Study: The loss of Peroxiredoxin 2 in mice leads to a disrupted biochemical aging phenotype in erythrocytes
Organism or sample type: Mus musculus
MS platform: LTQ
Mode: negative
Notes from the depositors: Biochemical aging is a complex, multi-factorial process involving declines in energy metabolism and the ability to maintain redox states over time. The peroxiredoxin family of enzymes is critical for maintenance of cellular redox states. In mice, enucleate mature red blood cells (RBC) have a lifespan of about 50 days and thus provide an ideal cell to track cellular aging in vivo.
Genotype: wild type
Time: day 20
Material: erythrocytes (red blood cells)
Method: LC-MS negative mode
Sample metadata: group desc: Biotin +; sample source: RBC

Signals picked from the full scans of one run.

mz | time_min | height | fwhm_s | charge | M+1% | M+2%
179.0 | 1.40 | 1.5e4 | 3 | - | - | -
138.1 | 1.53 | 5.1e4 | 2 | 1 | 12 | -
435.0 | 1.80 | 4.0e4 | 2 | 1 | 22 | 8
240.1 | 1.88 | 1.8e4 | 2 | 1 | 24 | -
172.2 | 1.89 | 5.7e5 | 2 | 1 | 9 | 1
233.8 | 1.89 | 1.9e4 | 2 | 1 | 17 | -
345.0 | 1.89 | 1.3e4 | 2 | 1 | 22 | -
171.3 | 1.90 | 5.1e4 | 2 | - | - | -
435.0 | 1.93 | 1.6e4 | 2 | 1 | 26 | 10
208.2 | 2.15 | 1.7e6 | 2 | 1 | 13 | 2
417.0 | 2.15 | 2.0e5 | 2 | 1 | 33 | 5
416.3 | 2.15 | 8.4e4 | 2 | - | - | -
625.7 | 2.15 | 4.2e4 | 2 | 1 | 30 | 11
624.8 | 2.15 | 1.8e4 | 1 | - | - | -
207.3 | 2.16 | 1.9e5 | 1 | - | - | -
253.9 | 2.16 | 4.7e4 | 2 | - | - | -
359.1 | 2.22 | 1.9e4 | 2 | 1 | 26 | 2
178.1 | 2.79 | 1.3e4 | 2 | - | - | -
106.5 | 2.81 | 1.6e4 | 7 | - | - | -
213.1 | 2.88 | 3.1e4 | 2 | - | - | -
274.8 | 2.88 | 2.0e4 | 2 | 1 | 7 | -
261.7 | 2.89 | 3.2e4 | 2 | 1 | 9 | -
258.9 | 2.89 | 2.7e4 | 3 | - | - | -
198.1 | 2.90 | 2.4e6 | 2 | 1 | 9 | -
200.1 | 2.90 | 7.4e5 | 2 | 1 | 11 | 1
396.8 | 2.90 | 1.4e5 | 2 | 1 | 25 | -
259.7 | 2.90 | 9.9e4 | 2 | 1 | 20 | -
398.8 | 2.90 | 8.0e4 | 2 | 1 | 20 | 17
243.8 | 2.90 | 3.9e4 | 2 | 1 | 13 | -
258.5 | 2.90 | 1.3e4 | 4 | - | - | -
122.9 | 2.92 | 1.2e5 | 228 | - | - | -
226.1 | 3.10 | 1.5e4 | 2 | - | - | -
106.5 | 3.12 | 1.7e4 | 5 | - | - | -
486.7 | 3.13 | 3.0e4 | 2 | 1 | 28 | -
242.0 | 3.13 | 4.0e5 | 2 | 1 | 13 | -
244.0 | 3.13 | 3.6e5 | 2 | 1 | 11 | 1
484.6 | 3.13 | 1.9e4 | 2 | 1 | 24 | -
305.6 | 3.13 | 1.9e4 | 2 | 1 | 13 | 2
303.6 | 3.13 | 1.6e4 | 2 | 1 | 28 | -
488.7 | 3.13 | 1.4e4 | 2 | 1 | 32 | 4
462.2 | 3.16 | 1.5e4 | 2 | 1 | 31 | 15
143.1 | 3.67 | 2.4e4 | 4 | - | - | -
281.2 | 3.82 | 1.5e4 | 2 | 1 | 16 | -
106.4 | 3.97 | 1.9e4 | 6 | - | - | -
150.1 | 3.97 | 1.4e4 | 3 | - | - | -
158.2 | 4.06 | 3.9e6 | 2 | 1 | 7 | 1
204.1 | 4.06 | 2.2e4 | 3 | 1 | 17 | -
157.5 | 4.06 | 5.6e5 | 3 | - | - | -
156.4 | 4.06 | 5.9e4 | 3 | - | - | -
219.9 | 4.06 | 1.5e4 | 2 | - | - | -
143.2 | 4.12 | 5.9e4 | 2 | 1 | 16 | -
512.2 | 4.38 | 1.8e4 | 2 | 1 | 29 | 10
229.0 | 4.39 | 2.5e4 | 8 | 1 | 15 | -
106.4 | 4.47 | 2.3e4 | 28 | - | - | -
157.2 | 4.61 | 7.9e4 | 2 | - | - | -
211.1 | 4.61 | 1.7e4 | 3 | - | - | -
106.4 | 4.63 | 2.9e4 | 11 | - | - | -
293.1 | 4.66 | 2.3e5 | 2 | 1 | 20 | 3
243.2 | 4.69 | 2.7e5 | 2 | 1 | 14 | 2
305.2 | 4.75 | 3.3e4 | 3 | 1 | 19 | -
424.8 | 4.81 | 4.2e4 | 2 | - | - | -
362.9 | 4.81 | 1.8e4 | 2 | - | - | -
311.1 | 4.81 | 1.9e4 | 2 | - | - | -
299.2 | 4.84 | 2.2e4 | 2 | 1 | 13 | -
313.2 | 4.85 | 5.7e4 | 2 | 1 | 21 | 5
145.0 | 4.92 | 5.1e4 | 128 | - | - | -
190.3 | 4.93 | 6.6e6 | 2 | 1 | 10 | 1
189.5 | 4.93 | 1.6e6 | 2 | - | - | -
236.1 | 4.93 | 3.4e4 | 2 | 1 | 16 | -
188.5 | 4.93 | 1.8e5 | 2 | - | - | -
381.1 | 4.93 | 4.2e4 | 2 | 1 | 21 | 5
250.8 | 4.93 | 1.8e4 | 4 | - | - | -
380.1 | 4.93 | 1.6e4 | 2 | - | - | -
251.8 | 4.93 | 1.6e4 | 2 | - | - | -
257.2 | 4.93 | 1.5e4 | 2 | - | - | -
235.0 | 4.93 | 1.3e4 | 2 | - | - | -
187.3 | 4.94 | 1.4e4 | 2 | - | - | -
171.2 | 4.96 | 5.1e4 | 3 | - | - | -
297.2 | 4.96 | 1.3e4 | 2 | - | - | -
645.1 | 5.01 | 1.8e4 | 2 | 1 | 50 | 8
339.2 | 5.01 | 1.4e4 | 2 | 1 | 22 | -
474.7 | 5.02 | 5.4e4 | 2 | 1 | 12 | -
412.9 | 5.02 | 2.7e4 | 2 | 1 | 10 | -
277.2 | 5.02 | 2.1e4 | 2 | - | - | -
257.2 | 5.05 | 1.3e4 | 2 | 1 | 26 | -
407.3 | 5.06 | 2.5e4 | 2 | 1 | 27 | -
279.2 | 5.06 | 2.3e4 | 2 | 1 | 24 | -
291.9 | 5.06 | 2.1e4 | 1 | - | - | -
211.1 | 5.06 | 1.7e4 | 2 | - | - | -
447.2 | 5.06 | 1.3e4 | 2 | 1 | 20 | -
271.3 | 5.07 | 3.6e4 | 2 | 1 | 23 | -
339.3 | 5.09 | 4.5e4 | 2 | 1 | 34 | -
266.4 | 5.09 | 1.4e4 | 2 | - | - | -
377.8 | 5.10 | 2.4e4 | 2 | 1 | 24 | -
330.7 | 5.10 | 2.2e4 | 2 | - | - | -
316.3 | 5.10 | 1.5e4 | 3 | - | - | -
273.9 | 5.10 | 1.3e4 | 2 | - | - | -
341.2 | 5.11 | 2.8e4 | 2 | 1 | 29 | -
277.1 | 5.12 | 2.8e5 | 2 | 1 | 17 | -
338.7 | 5.12 | 1.4e5 | 1 | 1 | 17 | -
185.2 | 5.12 | 3.2e4 | 5 | - | - | -
149.2 | 5.13 | 3.5e4 | 2 | - | - | -
249.2 | 5.14 | 1.9e5 | 2 | 1 | 17 | -
310.8 | 5.14 | 1.7e5 | 3 | - | - | -
194.1 | 5.14 | 2.2e4 | 2 | 1 | 19 | -
742.2 | 5.14 | 3.1e4 | 2 | 1 | 39 | 18
362.9 | 5.16 | 1.9e4 | 2 | 1 | 22 | -
367.2 | 5.17 | 4.2e4 | 2 | 1 | 27 | -
726.2 | 5.17 | 2.0e4 | 3 | 1 | 46 | 17
266.4 | 5.17 | 1.7e4 | 2 | - | - | -
290.2 | 5.18 | 2.1e4 | 2 | - | - | -
402.2 | 5.20 | 2.8e4 | 2 | - | - | -
464.0 | 5.20 | 2.1e4 | 3 | - | - | -
463.3 | 5.20 | 1.7e4 | 3 | - | - | -
305.3 | 5.20 | 1.4e4 | 2 | 1 | 22 | -
241.2 | 5.20 | 1.5e4 | 3 | - | - | -
381.3 | 5.21 | 1.6e5 | 2 | 1 | 27 | 5
222.4 | 5.21 | 2.8e4 | 2 | 1 | 18 | -
398.2 | 5.21 | 1.4e4 | 2 | - | - | -
199.2 | 5.22 | 3.6e5 | 2 | 1 | 12 | 2
367.3 | 5.22 | 1.3e4 | 2 | 1 | 37 | -
359.3 | 5.23 | 1.3e4 | 2 | - | - | -
646.1 | 5.24 | 8.9e4 | 2 | 1 | 39 | 15
124.1 | 5.24 | 4.8e4 | 23 | - | - | -
632.1 | 5.24 | 2.2e4 | 2 | 1 | 54 | -
412.8 | 5.25 | 9.9e4 | 2 | 1 | 25 | -
443.6 | 5.25 | 1.9e4 | 2 | - | - | -
333.5 | 5.25 | 1.6e4 | 4 | - | - | -
262.1 | 5.25 | 1.3e4 | 2 | - | - | -
456.5 | 5.25 | 5.0e5 | 2 | 1 | 15 | -
474.4 | 5.25 | 2.9e4 | 2 | 1 | 18 | -
395.4 | 5.25 | 2.6e4 | 3 | 1 | 36 | -
473.3 | 5.25 | 1.3e4 | 2 | - | - | -
265.2 | 5.26 | 3.4e4 | 2 | - | - | -
418.8 | 5.26 | 3.1e4 | 2 | 1 | 25 | -
356.9 | 5.26 | 2.3e4 | 2 | - | - | -
455.3 | 5.26 | 2.2e4 | 2 | - | - | -
397.3 | 5.26 | 2.1e4 | 3 | - | - | -
358.2 | 5.26 | 1.5e4 | 3 | - | - | -
297.3 | 5.27 | 6.5e4 | 4 | 1 | 21 | -
250.5 | 5.27 | 2.8e4 | 3 | - | - | -
358.8 | 5.27 | 2.5e4 | 3 | - | - | -
296.3 | 5.27 | 2.4e4 | 1 | - | - | -
249.3 | 5.27 | 1.3e4 | 3 | - | - | -
225.3 | 5.28 | 3.9e4 | 2 | 1 | 16 | -
238.5 | 5.28 | 1.9e4 | 1 | - | - | -
832.4 | 5.28 | 5.5e4 | 2 | - | - | -
274.1 | 5.28 | 4.2e4 | 2 | - | - | -
425.0 | 5.28 | 3.6e4 | 4 | - | - | -
213.3 | 5.29 | 5.0e7 | 2 | 1 | 10 | 1
426.9 | 5.29 | 3.5e6 | 2 | 1 | 31 | 3
426.1 | 5.29 | 6.3e5 | 1 | - | - | -
258.9 | 5.29 | 4.3e5 | 2 | 1 | 10 | -
854.3 | 5.29 | 6.8e4 | 3 | 1 | 53 | 16
133.2 | 5.29 | 5.1e4 | 27 | - | - | -
439.4 | 5.29 | 3.0e4 | 2 | 1 | 23 | -
328.3 | 5.29 | 2.7e4 | 2 | - | - | -
117.2 | 5.29 | 2.2e4 | 2 | - | - | -
326.4 | 5.29 | 2.2e4 | 3 | - | - | -
101.1 | 5.29 | 1.9e4 | 2 | - | - | -
243.2 | 5.29 | 1.8e4 | 5 | - | - | -
374.3 | 5.29 | 1.4e4 | 3 | - | - | -
377.2 | 5.29 | 1.3e4 | 4 | - | - | -
449.3 | 5.29 | 1.3e4 | 2 | - | - | -
277.2 | 5.30 | 1.1e5 | 3 | 1 | 16 | -
429.3 | 5.30 | 5.7e4 | 3 | - | - | -
172.6 | 5.30 | 2.2e4 | 2 | - | - | -
402.1 | 5.30 | 1.6e4 | 3 | - | - | -
340.2 | 5.30 | 1.6e4 | 4 | - | - | -
532.0 | 5.30 | 1.5e4 | 3 | 1 | 55 | -
233.1 | 5.30 | 1.4e4 | 4 | - | - | -
299.3 | 5.30 | 1.1e5 | 2 | - | - | -
310.3 | 5.30 | 2.1e4 | 2 | - | - | -
267.2 | 5.30 | 2.0e4 | 2 | - | - | -
338.2 | 5.30 | 2.0e4 | 2 | - | - | -
275.1 | 5.30 | 1.8e4 | 4 | - | - | -
400.2 | 5.30 | 1.7e4 | 2 | - | - | -
399.1 | 5.31 | 3.2e4 | 2 | - | - | -
460.6 | 5.31 | 3.1e4 | 3 | 1 | 38 | -
383.0 | 5.31 | 2.9e4 | 3 | - | - | -
385.2 | 5.32 | 9.7e4 | 2 | - | - | -
409.4 | 5.32 | 5.5e4 | 2 | 1 | 27 | -
456.1 | 5.32 | 1.4e4 | 2 | - | - | -
311.2 | 5.32 | 1.3e5 | 2 | 1 | 30 | 18
372.7 | 5.32 | 5.4e4 | 2 | 1 | 23 | -
309.3 | 5.32 | 1.3e4 | 2 | - | - | -
112.1 | 5.33 | 1.3e5 | 206 | - | - | -
175.1 | 5.33 | 2.0e4 | 26 | - | - | -
239.3 | 5.33 | 2.7e4 | 2 | - | - | -
508.5 | 5.34 | 7.7e5 | 2 | - | - | -
468.0 | 5.34 | 9.3e4 | 1 | 1 | 25 | -
421.3 | 5.34 | 5.2e4 | 2 | - | - | -
315.4 | 5.34 | 4.6e4 | 2 | - | - | -
467.0 | 5.34 | 4.0e4 | 1 | - | - | -
352.4 | 5.34 | 2.6e4 | 2 | 1 | 32 | -
321.3 | 5.34 | 1.5e4 | 2 | - | - | -
187.2 | 5.34 | 1.5e4 | 14 | - | - | -
516.4 | 5.34 | 1.4e4 | 2 | - | - | -
472.4 | 5.34 | 1.4e4 | 2 | - | - | -
495.4 | 5.34 | 1.2e4 | 2 | - | - | -
254.4 | 5.35 | 1.9e7 | 2 | 1 | 14 | 2
253.5 | 5.35 | 5.5e6 | 2 | - | - | -
252.6 | 5.35 | 1.6e6 | 2 | - | - | -
509.3 | 5.35 | 1.2e6 | 1 | 1 | 25 | 5
507.4 | 5.35 | 3.5e5 | 1 | - | - | -
251.5 | 5.35 | 2.3e5 | 2 | - | - | -
300.2 | 5.35 | 1.3e5 | 2 | - | - | -
506.4 | 5.35 | 1.0e5 | 2 | - | - | -
505.6 | 5.35 | 6.9e4 | 3 | - | - | -
250.6 | 5.35 | 6.0e4 | 2 | - | - | -
314.3 | 5.35 | 3.0e4 | 3 | - | - | -
295.2 | 5.35 | 1.7e4 | 5 | - | - | -
504.4 | 5.35 | 1.6e4 | 2 | - | - | -
285.3 | 5.35 | 1.5e4 | 5 | - | - | -
227.3 | 5.36 | 1.6e6 | 1 | 1 | 14 | 2
291.3 | 5.36 | 1.0e5 | 2 | 1 | 17 | -
482.0 | 5.36 | 6.5e4 | 3 | - | - | -
352.9 | 5.36 | 5.3e4 | 2 | 1 | 14 | -
249.4 | 5.36 | 2.0e4 | 2 | - | - | -
248.5 | 5.36 | 1.6e4 | 2 | - | - | -
338.4 | 5.36 | 1.3e4 | 3 | - | - | -
480.0 | 5.36 | 1.3e4 | 2 | - | - | -
337.2 | 5.36 | 1.3e4 | 2 | - | - | -
497.3 | 5.36 | 2.3e4 | 2 | 1 | 37 | -
301.3 | 5.37 | 1.5e5 | 2 | 1 | 22 | -
355.0 | 5.37 | 1.6e4 | 4 | - | - | -
325.2 | 5.38 | 1.8e5 | 2 | 1 | 23 | -
386.7 | 5.38 | 5.2e4 | 2 | 1 | 25 | 16
568.2 | 5.38 | 2.7e4 | 1 | 1 | 37 | -
293.3 | 5.39 | 3.2e4 | 4 | - | - | -
425.2 | 5.39 | 1.5e4 | 5 | - | - | -
544.2 | 5.39 | 5.5e4 | 1 | 1 | 36 | 9
453.4 | 5.39 | 1.9e4 | 3 | - | - | -
489.3 | 5.40 | 2.2e4 | 2 | - | - | -
398.6 | 5.40 | 1.9e4 | 4 | - | - | -
429.3 | 5.40 | 1.6e4 | 2 | 1 | 42 | -
366.4 | 5.40 | 1.3e4 | 2 | - | - | -
420.4 | 5.40 | 1.3e4 | 4 | - | - | -
305.3 | 5.40 | 6.8e4 | 3 | 1 | 18 | 17
270.4 | 5.40 | 6.1e4 | 2 | - | - | -
271.4 | 5.40 | 2.9e4 | 3 | - | - | -
367.5 | 5.40 | 1.4e4 | 4 | - | - | -
455.0 | 5.40 | 1.4e4 | 3 | - | - | -
366.8 | 5.41 | 3.4e4 | 3 | - | - | -
241.3 | 5.42 | 7.3e5 | 3 | 1 | 15 | 2
327.3 | 5.42 | 1.0e5 | 2 | 1 | 21 | -
343.2 | 5.42 | 5.0e4 | 2 | - | - | -
601.2 | 5.42 | 1.9e4 | 2 | - | - | -
405.5 | 5.42 | 1.8e4 | 7 | - | - | -
513.4 | 5.42 | 1.8e4 | 2 | - | - | -
481.3 | 5.42 | 5.4e5 | 2 | 1 | 38 | 8
764.5 | 5.42 | 3.7e4 | 7 | 1 | 53 | -
349.2 | 5.42 | 3.0e4 | 2 | 1 | 24 | -
599.2 | 5.42 | 2.8e4 | 2 | 1 | 49 | -
344.4 | 5.42 | 2.1e4 | 1 | - | - | -
303.3 | 5.43 | 1.4e6 | 2 | 1 | 20 | -
279.3 | 5.43 | 7.8e5 | 2 | 1 | 22 | -
606.9 | 5.43 | 3.8e4 | 3 | 1 | 23 | -
394.3 | 5.43 | 3.7e4 | 2 | 1 | 37 | -
400.9 | 5.43 | 3.2e4 | 2 | - | - | -
396.4 | 5.43 | 1.9e4 | 2 | - | - | -
342.6 | 5.43 | 1.6e4 | 3 | - | - | -
338.6 | 5.43 | 1.3e4 | 3 | - | - | -
339.3 | 5.44 | 1.1e5 | 2 | 1 | 26 | 14
315.2 | 5.44 | 1.9e4 | 2 | - | - | -
399.9 | 5.44 | 1.8e4 | 3 | - | - | -
442.3 | 5.44 | 1.3e4 | 5 | - | - | -
330.6 | 5.44 | 5.5e4 | 2 | - | - | -
347.4 | 5.44 | 2.1e4 | 14 | - | - | -
267.3 | 5.45 | 7.7e4 | 2 | 1 | 26 | -
632.5 | 5.46 | 1.5e4 | 6 | 1 | 59 | -
420.5 | 5.46 | 1.2e4 | 9 | - | - | -
329.3 | 5.46 | 4.1e4 | 2 | - | - | -
359.3 | 5.46 | 1.5e4 | 6 | - | - | -
489.3 | 5.47 | 2.9e5 | 2 | 1 | 31 | 10
285.6 | 5.47 | 2.8e5 | 1 | - | - | -
221.2 | 5.47 | 5.8e4 | 2 | 1 | 16 | -
229.2 | 5.47 | 3.6e4 | 2 | 1 | 28 | -
286.5 | 5.48 | 8.9e5 | 1 | 1 | 17 | -
284.5 | 5.48 | 4.7e4 | 2 | - | - | -
381.1 | 5.48 | 2.5e4 | 3 | - | - | -
522.3 | 5.48 | 1.5e4 | 1 | - | - | -
305.3 | 5.48 | 1.0e5 | 2 | 1 | 33 | -
113.1 | 5.48 | 2.7e4 | 12 | - | - | -
378.3 | 5.48 | 1.7e4 | 3 | - | - | -
560.6 | 5.48 | 1.5e4 | 8 | - | - | -
542.2 | 5.48 | 1.4e4 | 2 | - | - | -
194.3 | 5.48 | 1.2e4 | 2 | - | - | -
255.3 | 5.49 | 8.3e6 | 2 | 1 | 16 | 2
473.4 | 5.49 | 1.9e6 | 2 | 1 | 29 | 7
830.3 | 5.49 | 2.5e5 | 5 | 1 | 60 | 25
534.7 | 5.49 | 1.8e5 | 2 | 1 | 31 | 8
511.9 | 5.49 | 1.3e5 | 2 | 1 | 29 | -
534.0 | 5.49 | 1.1e5 | 2 | - | - | -
300.9 | 5.49 | 8.5e4 | 1 | 1 | 20 | -
510.3 | 5.49 | 7.5e4 | 1 | - | - | -
469.1 | 5.49 | 2.4e4 | 2 | - | - | -
509.5 | 5.49 | 2.0e4 | 2 | - | - | -
159.1 | 5.50 | 2.2e4 | 16 | - | - | -
727.7 | 5.50 | 2.1e4 | 2 | - | - | -
402.3 | 5.50 | 1.8e4 | 3 | - | - | -
232.2 | 5.50 | 9.3e4 | 2 | 1 | 23 | 6
423.2 | 5.50 | 1.6e4 | 4 | - | - | -
411.7 | 5.50 | 1.3e4 | 2 | - | - | -
606.5 | 5.50 | 1.3e4 | 6 | - | - | -
808.3 | 5.51 | 1.5e5 | 9 | - | - | -
106.2 | 5.51 | 4.3e4 | 3 | - | - | -
439.3 | 5.51 | 2.6e4 | 3 | - | - | -
422.9 | 5.51 | 1.7e4 | 3 | - | - | -
243.3 | 5.51 | 2.0e4 | 2 | 1 | 28 | 27
281.3 | 5.52 | 1.4e6 | 1 | 1 | 17 | -
297.3 | 5.52 | 5.1e4 | 4 | 1 | 30 | -
351.3 | 5.53 | 2.4e5 | 3 | 1 | 25 | 7
759.6 | 5.53 | 4.1e4 | 7 | - | - | -
183.2 | 5.53 | 1.7e4 | 20 | - | - | -
269.3 | 5.53 | 3.3e5 | 1 | 1 | 18 | 5
331.3 | 5.53 | 1.7e5 | 7 | 1 | 24 | 15
359.3 | 5.53 | 3.6e4 | 2 | 1 | 29 | -
518.6 | 5.53 | 1.3e4 | 3 | - | - | -
246.2 | 5.54 | 3.9e4 | 2 | 1 | 19 | -
834.5 | 5.54 | 2.3e4 | 5 | - | - | -
718.6 | 5.54 | 1.7e4 | 10 | - | - | -
341.4 | 5.54 | 1.6e4 | 2 | - | - | -
621.5 | 5.54 | 1.4e4 | 5 | - | - | -
302.5 | 5.55 | 5.1e5 | 1 | 1 | 20 | 3
301.5 | 5.55 | 1.3e5 | 1 | - | - | -
445.4 | 5.55 | 1.1e5 | 16 | 1 | 42 | -
809.4 | 5.55 | 7.4e4 | 7 | 1 | 29 | -
300.5 | 5.55 | 2.4e4 | 2 | - | - | -
406.5 | 5.55 | 2.3e4 | 9 | - | - | -
760.6 | 5.55 | 2.1e4 | 12 | - | - | -
248.2 | 5.56 | 2.7e5 | 1 | 1 | 19 | 3
403.4 | 5.56 | 6.7e4 | 15 | 1 | 41 | -
833.7 | 5.56 | 5.9e4 | 9 | - | - | -
517.5 | 5.56 | 1.5e4 | 12 | - | - | -
208.2 | 5.56 | 1.5e4 | 3 | - | - | -
339.3 | 5.57 | 4.6e4 | 2 | 1 | 26 | -
648.6 | 5.57 | 3.5e4 | 6 | - | - | -
205.2 | 5.58 | 6.4e5 | 2 | 1 | 16 | 2
345.3 | 5.58 | 2.3e5 | 16 | 1 | 29 | -
500.3 | 5.58 | 6.0e4 | 2 | 1 | 30 | 9
314.5 | 5.58 | 3.2e4 | 2 | - | - | -
820.2 | 5.58 | 2.5e4 | 5 | - | - | -
835.0 | 5.59 | 2.8e4 | 3 | - | - | -
441.5 | 5.59 | 1.7e4 | 2 | - | - | -
173.1 | 5.60 | 4.0e4 | 18 | - | - | -
794.1 | 5.60 | 2.8e4 | 6 | 1 | 49 | -
790.5 | 5.60 | 1.6e4 | 4 | - | - | -
311.4 | 5.60 | 2.1e4 | 7 | - | - | -
382.2 | 5.60 | 1.3e4 | 2 | - | - | -
106.2 | 5.61 | 3.0e4 | 3 | - | - | -
441.5 | 5.61 | 1.8e4 | 4 | - | - | -
819.5 | 5.61 | 1.7e4 | 3 | - | - | -
295.3 | 5.61 | 1.6e4 | 5 | - | - | -
860.0 | 5.61 | 1.5e4 | 2 | - | - | -
878.7 | 5.61 | 1.4e4 | 2 | - | - | -
635.2 | 5.62 | 5.0e5 | 2 | - | - | -
660.1 | 5.62 | 4.6e4 | 2 | - | - | -
402.3 | 5.62 | 4.0e4 | 3 | - | - | -
524.4 | 5.62 | 3.1e4 | 2 | - | - | -
659.0 | 5.62 | 2.6e4 | 2 | - | - | -
884.6 | 5.62 | 2.6e4 | 1 | - | - | -
792.6 | 5.62 | 1.9e4 | 3 | - | - | -
883.6 | 5.62 | 1.7e4 | 5 | - | - | -
137.1 | 5.62 | 1.7e4 | 7 | - | - | -
528.3 | 5.62 | 1.2e4 | 2 | - | - | -
318.6 | 5.62 | 2.8e7 | 2 | 1 | 20 | 2
317.8 | 5.62 | 8.3e6 | 2 | - | - | -
637.4 | 5.62 | 6.5e6 | 2 | 1 | 27 | 7
636.4 | 5.62 | 3.9e6 | 2 | - | - | -
364.2 | 5.62 | 3.7e5 | 3 | 1 | 25 | 4
315.7 | 5.62 | 7.7e4 | 2 | - | - | -
806.4 | 5.62 | 5.7e4 | 2 | 1 | 73 | -
380.3 | 5.62 | 4.8e4 | 3 | - | - | -
532.4 | 5.62 | 3.9e4 | 2 | 1 | 30 | 27
722.3 | 5.62 | 3.6e4 | 2 | - | - | -
573.5 | 5.62 | 2.8e4 | 2 | - | - | -
378.3 | 5.62 | 2.7e4 | 2 | - | - | -
401.3 | 5.62 | 2.1e4 | 3 | - | - | -
109.1 | 5.62 | 1.8e4 | 2 | - | - | -
600.2 | 5.62 | 1.7e4 | 3 | - | - | -
522.5 | 5.62 | 1.6e4 | 5 | - | - | -
443.1 | 5.62 | 1.4e4 | 2 | - | - | -
463.5 | 5.62 | 1.3e4 | 4 | - | - | -
431.2 | 5.62 | 1.3e4 | 3 | - | - | -
316.7 | 5.63 | 1.0e6 | 2 | - | - | -
634.7 | 5.63 | 2.3e5 | 3 | - | - | -
363.2 | 5.63 | 1.2e5 | 3 | - | - | -
379.1 | 5.63 | 7.3e4 | 2 | - | - | -
531.9 | 5.63 | 6.9e4 | 2 | 1 | 37 | -
500.3 | 5.63 | 6.5e4 | 2 | 1 | 31 | -
129.2 | 5.63 | 2.1e4 | 4 | - | - | -
572.2 | 5.63 | 1.7e4 | 2 | - | - | -
653.2 | 5.63 | 1.6e4 | 2 | - | - | -
504.2 | 5.63 | 1.5e4 | 2 | - | - | -
410.4 | 5.63 | 1.4e4 | 2 | - | - | -
817.3 | 5.63 | 1.3e4 | 4 | - | - | -
743.5 | 5.63 | 1.3e4 | 3 | - | - | -
597.3 | 5.63 | 1.3e4 | 4 | - | - | -
416.3 | 5.64 | 3.0e4 | 3 | - | - | -
